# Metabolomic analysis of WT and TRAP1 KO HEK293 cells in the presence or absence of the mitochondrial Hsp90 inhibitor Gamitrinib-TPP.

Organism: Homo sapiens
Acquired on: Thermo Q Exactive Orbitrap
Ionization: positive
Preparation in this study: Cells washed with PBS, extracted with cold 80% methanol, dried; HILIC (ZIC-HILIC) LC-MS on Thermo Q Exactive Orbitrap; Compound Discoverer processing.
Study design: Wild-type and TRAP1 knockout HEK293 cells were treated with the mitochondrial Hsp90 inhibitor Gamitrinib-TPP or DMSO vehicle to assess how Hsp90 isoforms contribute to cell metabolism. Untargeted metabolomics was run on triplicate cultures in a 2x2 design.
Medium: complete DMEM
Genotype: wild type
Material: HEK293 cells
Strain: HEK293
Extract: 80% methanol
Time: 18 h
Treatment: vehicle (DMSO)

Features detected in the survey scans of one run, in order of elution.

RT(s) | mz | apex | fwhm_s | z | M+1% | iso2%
877 | 205.947 | 1.9e4 | 20 | - | - | -
877 | 180.087 | 1.9e4 | 81 | - | - | -
879 | 164.921 | 1.4e5 | 21 | - | - | -
879 | 158.913 | 7.6e4 | 18 | - | - | -
879 | 318.893 | 5.9e4 | 20 | - | - | -
879 | 212.953 | 3.9e4 | 16 | - | - | -
879 | 224.992 | 3.7e4 | 17 | - | - | -
879 | 180.894 | 3.1e4 | 24 | - | - | -
879 | 391.002 | 2.6e4 | 9 | - | - | -
879 | 398.859 | 2.4e4 | 17 | - | - | -
879 | 240.916 | 2.4e4 | 20 | - | - | -
879 | 382.883 | 2.2e4 | 37 | - | - | -
879 | 256.928 | 1.7e4 | 14 | - | - | -
880 | 262.888 | 1.9e5 | 16 | - | - | -
880 | 612.128 | 6.8e4 | 14 | 1 | 32 | -
880 | 192.033 | 5.8e4 | 14 | - | - | -
880 | 278.910 | 3.5e4 | 18 | - | - | -
880 | 357.249 | 3.1e4 | 28 | - | - | -
880 | 198.944 | 3.0e4 | 17 | - | - | -
880 | 310.921 | 1.9e4 | 12 | - | - | -
881 | 137.983 | 5.7e4 | 12 | - | - | -
881 | 278.862 | 5.5e4 | 16 | - | - | -
881 | 190.972 | 3.7e4 | 13 | - | - | -
881 | 199.939 | 2.6e4 | 14 | - | - | -
881 | 382.836 | 2.6e4 | 12 | - | - | -
881 | 438.842 | 2.0e4 | 16 | - | - | -
881 | 168.990 | 1.8e4 | 13 | - | - | -
883 | 257.932 | 6.3e4 | 16 | - | - | -
883 | 250.038 | 1.9e4 | 24 | - | - | -
885 | 444.032 | 2.3e5 | 18 | 1 | 12 | -
885 | 248.076 | 1.0e5 | 24 | - | - | -
885 | 252.977 | 3.3e4 | 14 | - | - | -
885 | 133.028 | 2.5e4 | 13 | - | - | -
885 | 380.112 | 2.4e4 | 16 | - | - | -
887 | 466.014 | 3.5e4 | 20 | - | - | -
888 | 194.085 | 5.1e4 | 26 | - | - | -
889 | 523.972 | 1.9e5 | 18 | 1 | 22 | -
889 | 524.956 | 1.0e5 | 18 | - | - | -
889 | 606.085 | 5.4e4 | 17 | 1 | 25 | -
889 | 522.932 | 4.2e4 | 20 | - | - | -
889 | 621.946 | 3.2e4 | 20 | - | - | -
889 | 561.969 | 2.9e4 | 20 | - | - | -
889 | 182.032 | 2.8e4 | 58 | - | - | -
889 | 508.944 | 1.9e4 | 16 | - | - | -
890 | 775.212 | 2.5e5 | 14 | 1 | 33 | 14
890 | 528.941 | 1.8e5 | 21 | - | - | -
890 | 277.032 | 1.0e5 | 20 | - | - | -
890 | 259.021 | 8.5e4 | 18 | - | - | -
890 | 626.904 | 6.3e4 | 18 | 1 | 25 | 18
890 | 299.014 | 5.9e4 | 21 | - | - | -
890 | 294.058 | 5.5e4 | 20 | - | - | -
890 | 541.982 | 5.3e4 | 17 | 1 | 22 | -
890 | 604.920 | 5.1e4 | 18 | 1 | 23 | 24
890 | 648.889 | 4.2e4 | 16 | - | - | -
890 | 797.194 | 3.9e4 | 14 | 1 | 39 | -
890 | 563.949 | 3.8e4 | 18 | - | - | -
890 | 262.051 | 3.5e4 | 28 | - | - | -
890 | 566.925 | 2.9e4 | 20 | - | - | -
890 | 507.945 | 2.6e4 | 13 | - | - | -
890 | 599.979 | 2.5e4 | 18 | - | - | -
890 | 519.029 | 2.3e4 | 17 | - | - | -
890 | 702.898 | 1.7e4 | 16 | - | - | -
892 | 564.998 | 7.5e4 | 20 | 1 | 19 | 19
892 | 264.054 | 5.9e4 | 18 | - | - | -
892 | 569.953 | 3.9e4 | 18 | - | - | -
892 | 550.923 | 2.6e4 | 18 | - | - | -
892 | 724.877 | 2.3e4 | 21 | - | - | -
892 | 746.857 | 2.1e4 | 18 | - | - | -
892 | 540.998 | 1.9e4 | 14 | - | - | -
892 | 388.110 | 1.8e4 | 22 | - | - | -
892 | 97.028 | 1.8e4 | 17 | - | - | -
893 | 544.915 | 2.9e4 | 21 | - | - | -
893 | 588.906 | 2.4e4 | 24 | - | - | -
894 | 338.030 | 2.2e4 | 13 | - | - | -
894 | 529.945 | 2.2e4 | 24 | - | - | -
896 | 583.992 | 1.9e4 | 14 | - | - | -
898 | 439.156 | 4.8e4 | 13 | - | - | -
900 | 243.158 | 3.7e4 | 25 | 2 | 32 | -
904 | 505.974 | 1.7e5 | 20 | 1 | 10 | -
904 | 505.960 | 7.5e4 | 21 | - | - | -
904 | 527.958 | 5.9e4 | 20 | - | - | -
904 | 314.964 | 3.1e4 | 17 | - | - | -
905 | 546.988 | 7.1e4 | 17 | - | - | -
905 | 527.941 | 2.5e4 | 20 | - | - | -
905 | 625.919 | 2.1e4 | 18 | - | - | -
905 | 176.995 | 1.8e4 | 12 | - | - | -
906 | 310.009 | 7.7e4 | 16 | - | - | -
906 | 522.988 | 6.0e4 | 17 | 1 | 19 | -
906 | 603.936 | 3.1e4 | 18 | - | - | -
906 | 292.982 | 2.4e4 | 16 | - | - | -
906 | 565.940 | 1.8e4 | 18 | - | - | -
908 | 447.122 | 2.3e4 | 14 | - | - | -
909 | 425.140 | 1.2e5 | 12 | 1 | 14 | -
909 | 365.049 | 3.2e4 | 14 | - | - | -
909 | 501.018 | 2.8e4 | 21 | - | - | -
910 | 215.016 | 1.6e5 | 16 | - | - | -
910 | 112.051 | 1.2e5 | 29 | - | - | -
910 | 223.083 | 8.2e4 | 22 | - | - | -
910 | 227.223 | 4.1e4 | 67 | - | - | -
910 | 188.176 | 2.2e4 | 118 | - | - | -
